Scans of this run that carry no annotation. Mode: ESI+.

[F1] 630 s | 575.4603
303.0408/2
320.0918/5
321.0897/6
338.0484/100
339.0608/37
340.0623/6
435.1949/2
479.1982/2
509.2497/2
539.3643/5
556.2380/3
557.2177/28
558.2732/4
559.2297/2
564.7396/2
565.2466/2
565.6970/3

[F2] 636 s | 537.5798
155.1710/3
167.1019/3
177.0653/4
179.0774/10
197.0880/61
198.0866/8
200.9964/3
211.1369/3
214.0440/2
219.1106/5
229.0720/45
230.0844/5
237.2367/7
245.0495/2
247.0893/43
248.0989/7
265.0905/36
266.0081/5
283.0574/16
284.0003/3
300.7089/4
301.0677/100
302.0832/14
391.2957/2
397.2889/3
415.2607/37
416.2001/7
433.2614/63
434.2823/13
483.2531/10
484.2633/8
501.2486/34
502.3952/8
519.2939/28
520.2209/8
520.3560/2

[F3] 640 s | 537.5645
167.0072/3
179.0580/8
180.0223/3
183.1007/3
197.0605/55
198.0600/5
201.0708/5
211.1066/4
214.0006/3
219.1761/3
229.0752/33
230.0764/6
237.1419/7
247.0366/40
248.1316/4
263.0496/3
265.0728/34
266.1008/4
283.0096/19
301.0624/100
302.1095/7
397.2866/4
415.2304/21
415.4175/3
416.2250/12
429.1487/3
432.8688/4
433.2718/63
434.2692/21
441.1913/4
483.2585/9
484.3036/4
501.2487/24
502.2575/17
519.2690/30
520.2075/8

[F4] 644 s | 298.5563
121.0439/14
153.9680/12
193.1464/10
219.1320/11
237.1905/100
239.1155/8
267.1158/6
268.3029/7
282.1469/5
287.7157/9
287.8641/5

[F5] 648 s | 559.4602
286.0432/2
287.1071/10
304.1053/25
305.0470/23
306.0343/3
322.0894/33
323.0923/21
455.2910/25
456.3485/8
497.4309/2
523.3004/33
524.3125/9
525.2101/2
541.2715/100
542.2703/32
543.2307/6

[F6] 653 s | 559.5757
218.0092/3
259.0754/3
286.0430/2
287.0829/10
288.0391/2
294.1105/2
304.0801/23
305.0890/15
306.0674/3
322.0584/35
323.0834/18
324.0388/4
455.2530/28
456.2350/9
523.2538/32
524.2800/9
541.2726/100
542.2583/35
543.0910/2
543.3448/4
549.2384/2

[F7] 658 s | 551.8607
178.9996/12
193.0932/12
197.0627/82
221.0312/36
229.0673/37
230.0747/15
237.1289/20
245.0114/10
247.0766/38
251.0895/14
263.0785/33
265.1019/43
266.2010/11
281.0292/22
283.0635/22
299.0046/20
301.0727/100
317.0758/98
401.2394/16
403.4223/14
415.2250/66
429.2943/46
433.2896/59
447.2949/56
448.2666/13
455.3442/9
457.2371/46
465.2362/9
469.3185/12
487.3062/20
499.2620/54
515.2987/46
516.3244/17
517.2506/34
533.2913/54
535.2446/51

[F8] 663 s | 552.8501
193.0426/9
197.0661/31
201.0923/5
219.1983/10
221.0566/43
237.0533/9
251.0939/6
263.0998/15
281.0475/14
299.0390/19
301.0872/8
303.0818/7
317.1282/100
318.1097/11
385.2685/5
403.2853/7
415.2320/61
416.3511/13
429.3103/8
433.2877/44
434.3049/20
455.1085/5
455.4199/7
457.2546/40
458.2294/8
469.2586/5
481.2234/9
487.2763/12
488.2370/6
499.2262/26
500.2485/12
517.2711/14
518.2753/5
533.3116/6
535.2612/50
536.2385/9

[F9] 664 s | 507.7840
165.0735/9
186.0530/3
187.0019/3
193.0972/6
207.1950/4
210.9956/22
219.1703/12
229.0352/5
242.9912/3
247.0308/82
255.1755/7
259.0809/3
263.2616/10
263.9203/4
271.0953/6
273.0791/7
287.1859/3
289.2003/10
345.1791/4
351.0663/5
369.1675/5
381.1519/15
382.2212/5
385.1790/5
387.2190/3
421.2188/14
422.2178/5
429.3335/80
430.3058/3
437.2874/16
455.2703/13
473.3409/24
488.3631/7
489.2688/6
491.2768/100
497.2536/5

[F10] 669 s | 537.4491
155.1312/3
179.0554/5
187.0151/2
197.0650/58
198.0139/4
211.1554/4
214.0528/3
229.0972/31
230.0831/7
237.1333/3
247.0475/25
248.1155/4
265.0659/26
266.1050/3
283.0345/10
287.0132/3
301.0921/100
302.0949/16
397.2551/7
415.2964/33
416.2964/10
433.2512/48
434.2038/13
439.3137/5
440.3209/3
457.3008/6
458.4121/3
483.1768/5
483.3494/4
484.3430/5
500.3008/5
501.2586/39
502.2854/11
518.2272/7
519.2400/23
520.2770/5

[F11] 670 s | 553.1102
193.0387/5
197.0473/16
201.1284/5
219.1604/5
221.0602/30
229.1021/6
237.0958/11
251.1341/7
263.0540/12
281.1155/8
299.0527/20
301.0902/13
303.1651/4
317.0830/100
318.1197/9
321.0462/5
401.2763/4
403.1816/5
415.2789/26
416.2863/8
429.2946/6
433.2773/46
434.2768/12
447.2705/11
455.2935/6
457.2633/19
458.2982/4
481.2520/7
487.2329/9
499.2632/13
515.3409/6
517.2884/19
518.3027/7
533.2570/6
535.2461/36
536.2106/4

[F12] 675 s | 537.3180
179.0449/9
197.0460/69
198.0619/6
201.0700/3
203.0479/4
220.1693/3
229.1019/44
230.0366/5
237.1014/3
247.1010/31
261.0874/4
262.9755/3
265.0813/25
266.0576/3
281.0693/3
283.0717/16
284.1062/3
301.0934/100
302.0596/11
398.1745/3
415.2562/34
416.2934/11
433.2737/46
434.2677/10
465.3174/3
483.2445/7
484.2640/3
499.2372/11
500.2110/4
501.2780/30
502.3225/9
517.3213/10
518.2007/3
519.1840/19
519.4207/8
520.2487/8

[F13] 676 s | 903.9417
369.2525/4
371.1309/18
372.2154/4
395.2278/4
397.1155/3
531.2376/100
532.2358/19
555.2333/7
556.7726/3
557.3617/8
558.3193/3
567.1816/3
575.2720/3
582.3968/3
623.5189/3
666.2170/4
717.3775/48
718.4174/15
719.1888/3
741.4491/6
742.3295/3
743.4327/8
744.4318/6
798.2499/2
841.4814/3
843.5403/4
844.5891/3
865.3400/5
876.4758/3
881.8661/3
883.4703/9
884.4305/11
885.3015/6
885.5775/6
886.2780/7
901.4789/3

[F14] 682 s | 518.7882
177.0324/4
195.0548/5
203.0814/3
219.1951/9
261.1683/5
263.0573/9
265.0767/14
267.1642/3
271.2225/6
281.1099/3
297.0650/3
313.2250/7
343.2000/2
373.2581/4
377.2092/4
383.3294/3
389.3502/5
397.2325/15
398.3025/3
405.1184/2
413.3132/2
414.9016/3
415.3138/66
416.3225/19
439.3984/2
441.2658/3
457.3194/2
465.2740/11
471.1278/2
481.2737/2
483.2785/54
484.2429/16
499.2847/14
500.2213/5
501.2457/100
502.2979/29

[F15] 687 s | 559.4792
261.1169/2
286.0097/3
287.0831/9
288.1447/3
304.0793/21
305.0623/18
306.0946/4
322.0654/32
323.0696/20
324.1017/3
387.1357/3
455.2485/23
456.2517/12
497.2314/2
498.4209/3
523.2805/35
524.2792/10
525.1689/2
540.3967/7
541.2712/100
542.2544/39
543.3177/7
549.7307/2

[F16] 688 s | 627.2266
189.1020/8
200.0920/16
238.0636/9
259.0804/29
278.0416/7
310.1219/12
349.1973/7
397.2987/6
405.1156/7
410.3128/38
411.2152/9
413.1681/8
423.3216/16
484.2249/8
495.3061/8
496.3232/7
507.3791/8
509.1746/7
513.3144/95
514.3079/46
515.4023/16
516.3220/8
538.6473/6
563.4109/11
589.3162/11
590.2570/10
591.1724/9
607.3079/84
608.2886/100
609.2551/53
610.2331/54
616.2020/11
616.7437/7
617.2087/9
618.2424/11
625.3286/7

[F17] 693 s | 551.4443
181.0446/4
183.0420/72
184.0882/7
214.9710/7
221.0861/4
233.0310/30
234.0107/5
237.0710/7
251.0644/36
252.0168/8
269.1575/5
287.0527/100
288.0698/7
290.9753/5
294.1568/4
405.2687/18
406.2869/6
415.3026/7
423.3455/14
424.2900/6
425.1827/4
429.3209/44
430.1838/7
447.3056/78
448.3585/20
455.2729/5
465.1570/4
497.3215/15
498.3574/7
501.1608/5
515.3014/37
516.2722/12
532.2467/4
533.2598/44
534.2913/11
535.2160/7

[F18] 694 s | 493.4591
149.1248/4
153.0354/5
177.0321/7
195.0247/4
197.1152/3
213.0437/9
215.0475/3
219.1652/5
231.0726/46
232.0898/8
239.1127/4
263.1837/3
268.0818/3
270.9984/3
281.1191/3
289.2175/12
303.1155/3
305.2774/7
306.2669/6
335.1132/4
359.2045/5
365.3896/3
371.2845/8
399.1710/3
421.3442/4
423.3240/8
439.2470/5
440.3181/4
447.8943/3
457.2655/23
458.2999/8
463.2588/5
474.3468/3
475.2966/100
475.9977/4
476.2886/23

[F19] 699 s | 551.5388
183.0576/8
184.9987/8
219.1909/18
221.0239/28
238.9831/8
251.0354/8
253.0686/5
256.9927/8
261.2786/5
263.1801/4
271.1170/20
287.0765/22
289.0485/78
290.0738/6
308.0595/5
397.2274/10
398.2243/5
405.2531/8
415.2471/10
416.2749/6
429.2305/35
430.3190/10
441.2609/26
447.2690/16
448.3579/6
455.2513/10
465.2901/5
497.2465/6
501.2149/14
515.2796/8
516.3802/5
532.2332/8
532.9137/10
533.2816/100
534.3071/33
535.3008/7

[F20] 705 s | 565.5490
177.0594/3
179.0536/3
195.0428/3
197.0467/51
198.0357/2
208.9619/3
229.0513/32
230.1151/4
236.0111/3
247.0525/32
247.9978/3
248.9774/3
265.0674/26
283.0579/8
284.0262/3
301.0710/100
302.0735/8
319.0852/2
443.2759/36
444.2952/6
461.2722/49
462.3442/15
493.2688/6
511.2344/3
512.2450/4
512.3990/2
513.3334/2
529.3041/36
530.3751/14
547.2899/33
548.3122/8

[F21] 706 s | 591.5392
243.0349/24
287.0289/100
288.0396/9
355.0865/76
356.1136/16
357.1053/3

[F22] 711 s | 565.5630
167.0095/11
179.0645/8
197.1079/52
201.1048/6
221.9908/4
229.0625/31
230.0383/11
236.0635/8
237.1284/5
247.0621/36
248.0312/9
265.1263/23
283.0854/8
292.2071/6
294.1504/7
295.1132/5
301.0686/100
302.1081/15
305.0532/7
333.2018/5
384.3285/8
403.2399/26
407.8991/4
443.2413/44
444.2524/6
461.2923/61
462.2527/18
511.3269/21
512.2966/7
529.2986/37
530.2978/14
547.3115/28
547.4423/4
548.1536/14
548.3666/23
549.4081/13

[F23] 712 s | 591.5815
243.0117/26
287.0323/99
288.0699/5
289.0048/3
317.1756/3
323.1551/2
329.0628/2
335.1520/2
349.0844/2
355.0813/100
356.1290/11
357.1482/3
429.3333/3
443.2406/3
445.1381/2
481.0092/2
532.1447/4
532.3651/9
547.3094/3
557.2542/5
572.1500/3
573.3060/4
574.3089/6
575.1638/4

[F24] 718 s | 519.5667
191.1478/4
219.2033/57
220.1687/9
221.0379/12
233.0189/36
245.0604/4
257.0412/9
259.0555/3
261.2114/6
262.2017/4
263.2445/4
275.0815/3
283.0076/3
297.1730/3
305.2720/8
331.2183/18
332.2184/5
345.1839/7
355.1853/5
373.2644/37
374.2293/11
379.2289/4
397.2232/13
398.2050/5
415.2548/100
416.2180/14
416.3619/3
431.3223/10
432.2323/4
449.2936/18
450.2776/8
465.2740/7
483.3026/17
484.2696/6
501.2460/26
502.1369/3

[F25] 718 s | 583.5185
184.0653/5
200.0836/6
238.0381/6
283.1793/5
295.1781/5
311.3423/6
352.1812/5
366.2722/8
369.2100/100
370.3307/8
371.2222/6
376.0396/9
423.2383/60
424.1706/10
427.2008/13
431.3409/7
438.2469/7
440.2202/7
469.3170/6
505.1493/9
511.2437/9
527.1563/6
541.2078/8
546.3540/7
546.9902/6
549.2772/6
550.6837/14
552.3636/7
554.1165/6
563.6510/11
564.2515/33
565.0795/8
565.3076/11
566.4574/14
567.2568/8
573.1851/17

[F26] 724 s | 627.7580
200.0353/11
238.0793/4
300.3035/2
310.1148/17
311.1051/2
515.3295/100
516.3468/31
517.2992/2

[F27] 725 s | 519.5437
237.1964/3
263.1142/6
265.1152/14
266.1017/2
283.0678/4
415.2879/3
471.2604/3
483.3098/11
484.2787/5
501.3025/100
502.2501/29
503.2951/5

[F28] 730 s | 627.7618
200.0695/12
216.0495/2
238.1261/7
310.1379/30
311.1444/2
415.2204/3
513.2709/4
514.3585/19
515.3163/100
516.3633/43
517.2810/7
609.1032/4
609.3336/4

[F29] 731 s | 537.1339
177.0475/8
197.0743/77
229.1019/49
230.0594/9
247.1023/59
248.1576/8
265.0566/48
266.1009/6
282.8292/6
283.0784/19
284.0425/20
296.0196/10
301.0778/100
302.1133/13
308.1371/8
311.1285/7
328.1196/7
407.2323/12
415.3197/48
416.2324/14
424.1687/87
425.1807/27
433.2607/53
434.2151/8
462.1672/6
473.2614/9
483.2595/12
484.4061/7
501.3011/42
502.2078/14
517.2397/32
518.2319/28
519.2633/52
520.2516/17
526.2536/7
527.2191/8

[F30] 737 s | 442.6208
186.1970/100
187.1683/16
205.1462/14
225.1303/13
226.1621/8
259.1496/11
261.0791/8
262.0529/9
269.8353/9
282.2997/31
300.3383/23
308.2473/9
310.1182/58
311.1423/8
313.2908/8
315.1182/21
329.1326/20
329.9333/9
345.2656/8
365.3660/11
369.1265/9
382.3886/8
385.2420/19
395.2932/18
395.9284/8
399.2706/8
407.1024/17
418.6542/12
420.3000/8
422.2031/8
423.2478/60
424.1228/19
424.3322/28
425.3079/41
426.1097/11
432.1564/8

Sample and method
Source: Fungi
MS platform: amaZon X
Preparation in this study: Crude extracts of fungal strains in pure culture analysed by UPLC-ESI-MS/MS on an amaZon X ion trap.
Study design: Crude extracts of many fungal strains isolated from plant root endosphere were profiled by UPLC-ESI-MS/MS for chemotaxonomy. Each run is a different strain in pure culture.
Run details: material: crude extract of pure fungal culture; setting: root endosphere isolate; method: UPLC-ESI-MS/MS, amaZon X
Project: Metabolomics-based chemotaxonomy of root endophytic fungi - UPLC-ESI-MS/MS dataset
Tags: Endophytes, Fungi
